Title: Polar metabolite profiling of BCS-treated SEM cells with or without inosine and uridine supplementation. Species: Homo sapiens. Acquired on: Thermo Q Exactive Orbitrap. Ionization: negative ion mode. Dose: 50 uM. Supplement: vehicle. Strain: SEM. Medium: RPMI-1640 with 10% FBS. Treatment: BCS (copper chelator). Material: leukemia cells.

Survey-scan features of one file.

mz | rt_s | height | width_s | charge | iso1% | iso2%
154.966 | 759 | 3.1e4 | 11 | - | - | -
219.015 | 760 | 1.9e5 | 23 | - | - | -
185.010 | 760 | 1.6e5 | 25 | - | - | -
205.000 | 760 | 1.2e5 | 31 | - | - | -
249.025 | 760 | 7.4e4 | 16 | - | - | -
121.042 | 760 | 4.3e4 | 12 | - | - | -
173.959 | 760 | 4.0e4 | 11 | - | - | -
201.005 | 760 | 3.6e4 | 29 | - | - | -
154.963 | 760 | 3.2e4 | 16 | - | - | -
88.040 | 760 | 3.2e4 | 29 | - | - | -
184.980 | 760 | 3.1e4 | 8 | - | - | -
139.005 | 761 | 1.2e5 | 26 | - | - | -
167.000 | 761 | 1.1e5 | 22 | - | - | -
378.037 | 761 | 1.0e5 | 19 | - | - | -
347.009 | 761 | 7.9e4 | 16 | - | - | -
255.015 | 761 | 5.4e4 | 24 | - | - | -
246.034 | 761 | 4.7e4 | 14 | - | - | -
265.056 | 761 | 4.6e4 | 40 | - | - | -
246.953 | 761 | 4.4e4 | 20 | - | - | -
450.999 | 761 | 4.0e4 | 14 | - | - | -
143.000 | 762 | 1.1e6 | 16 | 1 | 5 | -
99.009 | 762 | 5.9e5 | 6 | - | - | -
285.025 | 762 | 2.0e5 | 18 | - | - | -
231.051 | 762 | 1.5e5 | 18 | - | - | -
185.970 | 762 | 1.3e5 | 40 | - | - | -
369.008 | 762 | 1.0e5 | 20 | - | - | -
466.974 | 762 | 7.1e4 | 16 | - | - | -
229.036 | 762 | 6.2e4 | 47 | - | - | -
557.081 | 762 | 5.7e4 | 26 | - | - | -
424.054 | 762 | 4.4e4 | 31 | - | - | -
205.036 | 762 | 4.3e4 | 12 | - | - | -
198.018 | 762 | 4.2e4 | 19 | - | - | -
244.994 | 762 | 3.9e4 | 8 | - | - | -
359.024 | 762 | 3.3e4 | 8 | - | - | -
101.025 | 763 | 5.9e5 | 37 | 1 | 5 | -
124.989 | 763 | 4.6e5 | 17 | - | - | -
157.015 | 763 | 2.8e5 | 19 | - | - | -
140.984 | 763 | 2.4e5 | 13 | - | - | -
73.029 | 763 | 1.3e5 | 31 | - | - | -
265.020 | 763 | 8.3e4 | 59 | - | - | -
